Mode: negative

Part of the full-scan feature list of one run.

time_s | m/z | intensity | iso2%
47 | 800.655 | 9.4e2 | -
47 | 884.618 | 7.2e2 | 82
47 | 802.657 | 7.2e2 | -
47 | 634.731 | 6.3e2 | -
47 | 550.772 | 6.1e2 | -
47 | 968.581 | 5.8e2 | -
47 | 1054.546 | 5.1e2 | -
47 | 1052.543 | 5.1e2 | -
47 | 1138.514 | 5.0e2 | -
47 | 1222.472 | 4.7e2 | -
47 | 970.581 | 4.7e2 | -
47 | 466.809 | 4.6e2 | -
47 | 1306.436 | 3.8e2 | 70
47 | 1220.469 | 3.0e2 | -
47 | 1304.436 | 2.8e2 | -
47 | 804.654 | 2.3e2 | -
47 | 1642.287 | 2.2e2 | -
47 | 1810.201 | 1.5e2 | -
47 | 1389.395 | 1.3e2 | -
47 | 868.644 | 1.3e2 | -
47 | 616.759 | 1.1e2 | -
47 | 296.885 | 1.6e3 | -
47 | 212.925 | 6.0e2 | -
47 | 972.586 | 2.1e2 | -
47 | 112.988 | 1.6e2 | -
47 | 1391.391 | 1.5e2 | -
47 | 552.770 | 1.3e2 | -
47 | 129.967 | 8.8e1 | -
47 | 468.805 | 8.7e1 | -
47 | 1808.201 | 8.4e1 | -
48 | 806.614 | 1.3e3 | -
48 | 722.653 | 7.3e2 | -
48 | 724.650 | 4.9e2 | -
48 | 1058.513 | 4.4e2 | -
48 | 298.888 | 3.6e2 | -
48 | 1183.456 | 1.0e2 | -
48 | 214.924 | 9.5e1 | -
48 | 128.960 | 3.0e3 | -
48 | 386.809 | 6.5e2 | -
48 | 554.731 | 5.4e2 | -
48 | 896.548 | 3.3e2 | -
48 | 130.963 | 3.0e2 | -
49 | 257.071 | 2.7e2 | -
49 | 790.637 | 1.4e2 | -
49 | 188.000 | 8.5e2 | -
49 | 131.085 | 1.8e2 | -
50 | 104.037 | 8.3e2 | -
50 | 131.049 | 4.7e2 | -
50 | 145.062 | 1.2e3 | -
50 | 127.054 | 2.2e2 | -
51 | 162.941 | 2.9e3 | -
51 | 242.060 | 3.8e2 | -
51 | 164.943 | 3.1e2 | -
51 | 245.048 | 2.9e2 | -
51 | 364.849 | 3.4e2 | -
51 | 538.732 | 2.5e2 | -
51 | 465.799 | 2.4e2 | -
51 | 195.054 | 1.4e2 | -
51 | 437.779 | 1.2e2 | -
52 | 146.048 | 1.4e2 | -
52 | 703.960 | 1.1e2 | -
52 | 259.028 | 9.8e1 | -
53 | 165.045 | 8.8e1 | -
54 | 603.009 | 1.8e2 | -
55 | 565.052 | 5.7e2 | -
55 | 316.747 | 1.7e2 | -
55 | 126.910 | 1.0e2 | -
56 | 606.076 | 1.8e2 | -
56 | 232.896 | 1.8e2 | -
56 | 710.947 | 1.1e2 | -
56 | 404.106 | 1.8e3 | -
56 | 575.020 | 3.3e2 | -
56 | 604.175 | 2.3e2 | -
56 | 197.923 | 2.2e2 | -
56 | 262.061 | 1.7e2 | -
56 | 267.077 | 1.4e2 | -
56 | 135.923 | 8.5e1 | -
56 | 425.086 | 8.5e1 | -
57 | 439.082 | 3.4e3 | -
57 | 341.109 | 1.4e3 | -
57 | 781.208 | 1.2e3 | -
57 | 601.139 | 9.2e2 | -
57 | 1161.277 | 8.7e2 | -
57 | 377.090 | 8.6e2 | 45
57 | 566.161 | 7.7e2 | -
57 | 175.027 | 7.5e2 | -
57 | 337.082 | 5.9e2 | -
57 | 683.229 | 5.5e2 | -
57 | 819.154 | 5.1e2 | -
57 | 422.032 | 4.0e2 | -
57 | 209.070 | 3.9e2 | -
57 | 1004.229 | 3.4e2 | -
57 | 917.138 | 3.1e2 | -
57 | 405.115 | 2.9e2 | -
57 | 342.119 | 2.7e2 | -
57 | 441.093 | 2.4e2 | -
57 | 517.149 | 1.8e2 | -
57 | 539.145 | 1.5e2 | -
57 | 1164.272 | 1.3e2 | -
57 | 945.140 | 1.2e2 | -
57 | 473.161 | 1.0e2 | -
57 | 603.158 | 9.2e1 | -
57 | 436.045 | 7.3e2 | -
57 | 540.055 | 3.8e2 | -
57 | 115.005 | 2.8e2 | -
57 | 179.059 | 2.0e2 | -
57 | 438.043 | 1.7e2 | -
57 | 760.088 | 1.6e2 | -
57 | 306.081 | 1.3e2 | -
58 | 488.997 | 9.0e1 | -
59 | 133.016 | 3.1e2 | -
61 | 566.056 | 1.2e2 | -
70 | 503.164 | 8.4e1 | -
79 | 422.031 | 2.7e2 | -
79 | 297.124 | 1.2e2 | -
81 | 337.082 | 2.3e2 | -
81 | 786.037 | 1.2e2 | -
85 | 361.040 | 1.5e2 | -
85 | 718.038 | 1.1e2 | -
86 | 1024.157 | 3.2e2 | 47
87 | 703.070 | 2.5e2 | 39
87 | 665.117 | 1.7e2 | -
87 | 718.030 | 1.3e2 | -
87 | 457.970 | 1.0e2 | -
88 | 361.034 | 1.4e2 | -
88 | 344.037 | 1.3e2 | -
88 | 306.079 | 7.6e2 | 9
88 | 1054.165 | 2.2e2 | 46
88 | 272.093 | 2.2e2 | -
88 | 666.084 | 2.1e2 | -
89 | 254.084 | 1.4e2 | -
89 | 733.086 | 1.1e2 | -
91 | 391.048 | 9.4e1 | -
91 | 540.058 | 3.0e2 | -
93 | 1021.153 | 1.0e2 | -
97 | 786.037 | 1.3e2 | -
97 | 456.951 | 1.3e2 | -
98 | 436.048 | 4.5e2 | -
99 | 755.023 | 8.8e2 | 35
99 | 362.038 | 9.1e1 | -
100 | 437.997 | 1.8e2 | -
101 | 769.982 | 3.5e2 | -
101 | 771.009 | 1.7e2 | -
101 | 161.990 | 1.2e2 | 7
101 | 1159.039 | 1.1e2 | -
101 | 690.023 | 1.1e2 | -
101 | 1132.035 | 9.9e1 | -
101 | 1162.040 | 9.0e1 | -
101 | 248.853 | 8.5e1 | -
101 | 359.031 | 1.5e3 | -
101 | 358.604 | 4.8e2 | -
101 | 259.018 | 1.9e2 | -
101 | 741.032 | 1.6e2 | -
101 | 717.069 | 1.3e2 | -
102 | 358.008 | 3.0e3 | -
102 | 360.027 | 1.3e3 | -
102 | 358.483 | 7.6e2 | -
102 | 358.319 | 4.3e2 | -
102 | 1130.036 | 1.7e2 | -
102 | 526.956 | 1.6e2 | -
102 | 1160.040 | 1.6e2 | -
102 | 739.052 | 1.4e2 | -
102 | 274.996 | 1.3e2 | -
102 | 468.004 | 8.9e1 | -
103 | 361.049 | 1.9e2 | -
103 | 747.081 | 9.2e1 | -
103 | 1190.046 | 9.0e1 | -
104 | 785.033 | 5.4e2 | 36
104 | 799.992 | 2.7e2 | -
104 | 1190.066 | 1.0e2 | -
104 | 388.030 | 3.0e3 | -
104 | 389.047 | 9.5e2 | -
104 | 769.055 | 1.1e2 | -
105 | 390.044 | 8.2e2 | 6
105 | 815.046 | 1.9e2 | 34
105 | 829.997 | 8.7e1 | -
113 | 427.151 | 1.5e2 | -
113 | 611.147 | 1.3e3 | 15
113 | 664.062 | 1.2e2 | -
113 | 665.068 | 1.1e2 | -
114 | 513.151 | 3.0e2 | -
116 | 404.075 | 1.4e2 | -
118 | 515.163 | 1.9e2 | -
118 | 645.196 | 1.2e2 | -
119 | 763.223 | 1.4e2 | 13
120 | 450.057 | 1.8e3 | -
120 | 451.066 | 4.0e2 | -
120 | 452.059 | 3.7e2 | -
121 | 647.212 | 1.2e2 | -
121 | 647.206 | 1.3e2 | -
123 | 685.190 | 1.2e2 | -
126 | 645.199 | 8.9e1 | -
127 | 402.058 | 5.2e2 | 13
133 | 303.077 | 1.1e2 | -
135 | 783.058 | 5.5e2 | -
135 | 799.015 | 4.1e2 | -
135 | 768.082 | 1.0e2 | -
135 | 376.062 | 9.3e1 | -
136 | 372.000 | 3.7e3 | -
136 | 1172.076 | 1.4e3 | 55
136 | 1171.069 | 9.5e2 | -
136 | 877.976 | 1.4e2 | -
136 | 1143.133 | 9.8e1 | -
136 | 745.098 | 4.8e3 | 25
136 | 452.004 | 4.6e3 | 16
136 | 373.028 | 3.8e3 | -
136 | 374.032 | 3.6e3 | -
136 | 372.488 | 3.0e3 | -
136 | 372.643 | 3.0e3 | -
136 | 825.056 | 1.6e3 | 32
136 | 372.893 | 1.1e3 | -
136 | 665.143 | 8.9e2 | 20
136 | 130.036 | 7.7e2 | -
136 | 373.620 | 7.3e2 | -
136 | 374.609 | 7.1e2 | -
136 | 373.271 | 6.9e2 | -
136 | 1118.156 | 5.3e2 | 41
136 | 373.437 | 4.2e2 | -
136 | 531.966 | 3.9e2 | -
136 | 905.016 | 3.1e2 | -
136 | 290.993 | 2.4e2 | -
136 | 209.996 | 1.5e2 | -
136 | 878.977 | 1.5e2 | -
136 | 227.028 | 1.4e2 | -
136 | 320.966 | 1.3e2 | -
136 | 1156.109 | 1.2e2 | -
136 | 614.060 | 1.2e2 | -
136 | 373.676 | 1.1e2 | -
136 | 1278.080 | 1.0e2 | -
136 | 1170.085 | 9.8e1 | -
136 | 194.017 | 9.6e1 | -
136 | 533.962 | 8.8e1 | -
137 | 259.017 | 7.2e2 | 10
137 | 372.743 | 4.6e2 | -
137 | 274.995 | 3.8e2 | -
137 | 241.007 | 3.5e2 | -
137 | 1198.115 | 2.2e2 | 56
137 | 534.107 | 1.8e2 | -
137 | 749.099 | 1.4e2 | -
137 | 1544.114 | 1.4e2 | 88
137 | 373.673 | 1.1e2 | -
137 | 1571.169 | 1.1e2 | -
137 | 1515.163 | 9.3e1 | -
137 | 829.058 | 8.8e1 | -
138 | 195.037 | 1.8e2 | -
138 | 292.092 | 1.2e2 | -
138 | 1175.083 | 3.3e2 | 39
138 | 1142.123 | 2.0e2 | -
138 | 896.989 | 1.2e2 | -
138 | 796.017 | 1.1e2 | -
139 | 798.012 | 1.4e3 | -
139 | 769.066 | 4.7e2 | -
139 | 1282.227 | 3.9e2 | -
139 | 767.084 | 3.8e2 | -
139 | 800.011 | 3.8e2 | -
139 | 718.056 | 2.4e2 | -
139 | 785.059 | 2.0e2 | -
139 | 909.173 | 4.4e2 | 34
140 | 536.120 | 1.9e2 | -
140 | 376.055 | 9.1e1 | -
143 | 418.090 | 5.0e2 | -
144 | 464.073 | 2.0e3 | 21
146 | 208.065 | 1.3e2 | -
147 | 341.096 | 2.5e2 | -
148 | 303.077 | 2.4e2 | -
151 | 450.062 | 1.5e2 | -
153 | 374.057 | 1.6e2 | -
154 | 438.058 | 4.0e2 | 12
154 | 164.075 | 1.0e2 | -
155 | 463.054 | 3.1e2 | -
155 | 479.048 | 3.1e2 | 16
155 | 477.034 | 2.9e2 | -
155 | 406.037 | 1.6e2 | -
160 | 316.082 | 3.1e2 | -
160 | 684.067 | 1.2e2 | -
160 | 413.995 | 1.1e2 | -
160 | 415.002 | 9.0e1 | -
161 | 374.062 | 6.2e2 | -
161 | 322.101 | 1.5e2 | -
162 | 466.055 | 1.5e2 | -
165 | 372.050 | 2.4e2 | -
166 | 138.059 | 1.1e2 | -
168 | 504.092 | 1.4e2 | -
170 | 404.011 | 1.3e2 | -
170 | 572.088 | 8.7e1 | -
172 | 480.091 | 1.9e3 | -
172 | 479.089 | 1.9e3 | -
172 | 481.100 | 3.4e2 | -
172 | 577.013 | 3.3e2 | 23
172 | 414.096 | 2.4e2 | 12
173 | 482.090 | 2.0e2 | -
177 | 447.123 | 3.1e2 | -
177 | 432.105 | 2.8e2 | -
178 | 727.201 | 2.7e2 | -
178 | 484.982 | 2.1e2 | -
178 | 390.065 | 8.6e1 | -
179 | 387.065 | 1.4e3 | -
179 | 388.062 | 1.2e3 | -
179 | 386.535 | 2.4e2 | -
179 | 795.112 | 1.1e2 | -
179 | 466.022 | 8.6e1 | -
179 | 773.128 | 8.5e1 | -
188 | 420.047 | 1.6e3 | -
188 | 436.046 | 6.1e2 | 18
188 | 421.056 | 3.9e2 | -
188 | 422.053 | 3.5e2 | -
189 | 508.104 | 3.4e2 | -
190 | 323.136 | 9.7e2 | -
190 | 324.145 | 2.0e2 | -
192 | 285.066 | 3.7e2 | -
193 | 371.105 | 1.7e2 | -
193 | 203.084 | 9.2e1 | -
194 | 161.086 | 1.1e2 | -
197 | 267.092 | 9.6e1 | -
198 | 551.184 | 3.1e2 | -
202 | 591.028 | 4.4e2 | -
203 | 1009.199 | 1.5e2 | -
203 | 1041.154 | 1.2e2 | -
203 | 493.094 | 4.6e3 | -
203 | 494.105 | 4.2e3 | -
203 | 492.442 | 1.8e3 | -
203 | 985.228 | 9.1e2 | 44
203 | 428.110 | 7.4e2 | -
203 | 495.099 | 5.6e2 | -
203 | 1038.143 | 2.8e2 | -
203 | 1486.204 | 1.8e2 | 104
204 | 940.174 | 2.3e3 | 31
204 | 572.071 | 7.4e2 | 25
204 | 860.217 | 4.7e2 | -
204 | 993.090 | 4.1e2 | -
204 | 1020.126 | 1.5e2 | -
204 | 1388.245 | 1.4e2 | -
204 | 964.135 | 1.4e2 | -
204 | 996.093 | 8.7e1 | -
204 | 972.174 | 8.5e1 | -
204 | 449.037 | 2.7e3 | -
204 | 815.166 | 1.0e3 | 25
204 | 895.124 | 8.8e2 | 29
204 | 450.057 | 5.0e2 | -
204 | 527.021 | 5.0e2 | 19
204 | 479.056 | 4.2e2 | 18
204 | 1441.161 | 2.4e2 | 87
204 | 1024.181 | 2.0e2 | -
204 | 927.119 | 1.8e2 | -
204 | 259.018 | 1.6e2 | -
204 | 448.398 | 1.5e2 | -
204 | 290.993 | 1.5e2 | -
204 | 448.576 | 1.4e2 | -
204 | 241.006 | 8.7e1 | -
204 | 1091.062 | 8.5e1 | -
205 | 388.079 | 4.9e2 | 15
205 | 948.033 | 4.8e2 | 38
205 | 917.105 | 2.3e2 | 81
205 | 1397.118 | 1.9e2 | 75
205 | 1396.109 | 1.1e2 | -
205 | 248.853 | 9.2e1 | -
205 | 948.041 | 4.8e2 | 38
205 | 463.058 | 2.3e2 | -
205 | 445.045 | 1.2e2 | -
206 | 545.980 | 2.0e2 | -
207 | 385.122 | 1.5e2 | -
207 | 417.109 | 1.5e2 | -
207 | 537.203 | 1.1e2 | -
207 | 223.064 | 4.6e2 | -
207 | 451.058 | 3.2e2 | -
212 | 388.079 | 4.6e2 | 17
213 | 446.124 | 1.8e2 | -
213 | 247.066 | 1.4e2 | -
213 | 277.123 | 9.2e1 | -
214 | 755.210 | 4.9e2 | -
221 | 521.210 | 1.3e2 | -
221 | 683.263 | 1.0e2 | -
222 | 247.067 | 1.8e2 | -
222 | 508.103 | 4.9e2 | -
225 | 838.143 | 3.8e2 | -
225 | 839.144 | 3.4e2 | 26
225 | 792.125 | 1.8e2 | -
225 | 1133.317 | 1.4e2 | -
225 | 223.066 | 1.4e2 | -
225 | 802.213 | 1.3e2 | -
225 | 857.153 | 1.0e2 | -
225 | 837.182 | 1.9e2 | -
225 | 771.208 | 1.1e2 | -
225 | 793.140 | 1.0e2 | -
226 | 739.209 | 6.7e3 | 13
227 | 400.080 | 1.2e2 | -
228 | 434.059 | 2.2e3 | -
228 | 450.063 | 7.5e2 | 17
228 | 435.071 | 5.1e2 | -
228 | 436.067 | 4.6e2 | -
229 | 520.983 | 1.5e2 | -
229 | 423.071 | 1.3e3 | -
229 | 424.067 | 8.9e2 | 8
230 | 861.116 | 2.1e2 | 23
230 | 874.156 | 9.1e1 | -
230 | 385.095 | 4.3e3 | -
230 | 265.076 | 2.7e2 | -
230 | 224.071 | 2.4e2 | -
230 | 808.188 | 2.3e2 | -
230 | 795.207 | 1.3e2 | -
